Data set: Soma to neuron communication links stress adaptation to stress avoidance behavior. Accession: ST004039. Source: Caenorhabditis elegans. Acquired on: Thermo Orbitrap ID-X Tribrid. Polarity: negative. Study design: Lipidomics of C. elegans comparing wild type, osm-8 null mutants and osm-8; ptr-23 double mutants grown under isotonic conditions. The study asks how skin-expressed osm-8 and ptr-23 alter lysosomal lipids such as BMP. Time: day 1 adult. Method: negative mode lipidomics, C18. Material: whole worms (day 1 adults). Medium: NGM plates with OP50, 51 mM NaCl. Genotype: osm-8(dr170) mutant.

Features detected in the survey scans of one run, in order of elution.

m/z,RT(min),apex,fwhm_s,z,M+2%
475.2544,26.35,7.8e4,9,-,-
649.0089,26.35,7.3e4,5,-,-
505.2653,26.35,7.3e4,8,-,-
433.2439,26.35,7.1e4,8,-,-
491.2494,26.35,7.1e4,8,-,-
453.2339,26.35,7.0e4,8,-,-
485.0238,26.35,7.0e4,8,-,-
449.2389,26.35,6.4e4,8,-,-
567.0269,26.35,6.3e4,8,-,-
489.2702,26.35,6.3e4,10,-,-
493.2653,26.35,6.2e4,8,-,-
395.1918,26.35,6.2e4,9,-,-
401.0051,26.35,6.2e4,8,-,-
318.9743,26.35,6.0e4,5,-,-
521.2602,26.35,5.9e4,7,-,-
400.9764,26.35,5.8e4,8,-,-
477.2701,26.35,5.7e4,8,-,-
563.9856,26.35,5.5e4,4,-,-
519.2808,26.35,5.5e4,10,-,-
297.0953,26.35,5.5e4,8,-,-
437.2389,26.35,5.5e4,8,-,-
491.2861,26.35,5.3e4,8,-,-
517.2651,26.35,5.3e4,9,-,-
294.9868,26.35,5.2e4,76,-,-
493.2287,26.35,5.1e4,8,-,-
539.2707,26.35,5.1e4,8,-,-
461.2753,26.35,4.7e4,8,-,-
575.3074,26.35,4.6e4,9,-,-
487.2545,26.35,4.6e4,9,-,-
533.2965,26.35,4.6e4,10,-,-
403.2333,26.35,4.6e4,12,-,-
417.2490,26.35,4.4e4,11,-,-
334.0132,26.35,4.4e4,4,-,-
283.0285,26.35,4.3e4,5,-,-
322.9725,26.35,4.3e4,4,-,-
551.3074,26.35,4.2e4,6,-,-
447.2597,26.35,4.2e4,8,-,-
772.9986,26.35,4.0e4,5,-,-
507.2808,26.35,4.0e4,8,-,-
545.0148,26.35,3.8e4,4,-,-
649.0297,26.35,3.8e4,5,-,-
531.2809,26.35,3.8e4,8,-,-
483.0083,26.35,3.7e4,8,-,-
545.2600,26.35,3.7e4,8,-,-
421.2440,26.35,3.6e4,8,-,-
527.2707,26.35,3.6e4,9,-,-
349.1865,26.35,3.5e4,9,-,-
547.2758,26.35,3.5e4,10,-,-
535.3121,26.35,3.4e4,8,-,-
487.2178,26.35,3.4e4,8,-,-
839.0286,26.38,1.8e5,7,-,-
431.2283,26.38,1.7e5,8,-,-
511.0170,26.38,1.5e5,7,-,-
407.1919,26.38,1.4e5,8,1,-
799.0142,26.38,1.1e5,5,1,-
350.1605,26.38,9.6e4,12,1,-
465.2339,26.38,9.3e4,8,-,-
419.1919,26.38,9.0e4,10,-,-
333.1918,26.38,6.7e4,11,-,-
481.2287,26.38,5.9e4,9,-,-
405.2127,26.38,5.7e4,11,-,-
509.2598,26.38,5.6e4,8,-,-
459.2597,26.38,5.5e4,11,-,-
320.9969,26.38,5.4e4,7,-,-
503.2494,26.38,5.3e4,9,-,-
523.2757,26.38,5.2e4,8,-,-
690.9956,26.38,5.2e4,7,-,-
535.2757,26.38,5.1e4,10,-,-
473.2748,26.38,5.1e4,9,-,-
501.2702,26.38,4.6e4,9,-,-
393.2126,26.38,4.2e4,7,-,-
507.2445,26.38,4.0e4,10,-,-
463.2546,26.38,3.8e4,8,-,-
567.3020,26.38,3.5e4,6,-,-
321.1918,26.38,3.4e4,10,-,-
841.0021,26.40,1.3e5,6,-,-
656.9963,26.40,3.5e4,8,-,-
427.0185,26.43,8.3e4,9,-,-
509.0217,26.43,6.8e4,8,-,-
610.9602,26.43,6.1e4,6,-,-
692.9633,26.43,3.7e4,5,-,-
446.9542,26.45,1.2e5,11,-,-
528.9572,26.45,9.0e4,8,-,-
345.0153,26.45,8.7e4,8,-,-
492.9902,26.45,5.1e4,8,-,-
410.9871,26.45,4.8e4,7,-,-
574.9933,26.45,4.2e4,8,-,-
364.9510,26.46,2.1e5,9,1,-
305.0593,26.46,4.3e4,8,-,-
404.9435,26.46,3.7e4,5,-,-
342.8761,26.47,6.2e4,6,-,-
424.8793,26.47,4.7e4,6,-,-
263.0124,26.47,4.0e4,7,-,-
260.8732,26.47,1.0e5,6,-,-
276.8745,26.47,8.1e4,3,-,-
440.9489,26.47,3.8e4,8,-,-
285.9227,26.49,3.5e4,5,-,-
274.8789,26.49,3.4e4,5,-,-
272.8831,26.50,5.8e4,6,-,-
256.8656,26.50,6.3e4,10,-,-
254.8649,26.51,4.5e4,12,-,-
358.9458,26.52,4.7e4,9,-,-
253.8660,26.52,4.7e4,9,-,-
254.9610,26.52,3.4e4,11,-,-
365.0313,26.55,5.2e4,14,-,-
283.0285,26.55,1.0e5,22,-,-
447.0345,26.55,4.2e4,8,-,-
288.0305,26.61,5.6e4,36,-,-
515.2496,27.58,3.5e4,102,-,-
416.0216,27.60,3.4e4,187,-,-
434.1664,28.06,3.4e4,138,-,-
464.2131,28.56,3.4e4,123,-,-
536.2344,28.73,3.8e4,154,-,-
364.1246,28.78,3.4e4,167,-,-
448.1820,28.87,3.6e4,165,-,-
409.1631,29.39,3.5e4,62,-,-
472.2032,29.56,3.5e4,26,-,-
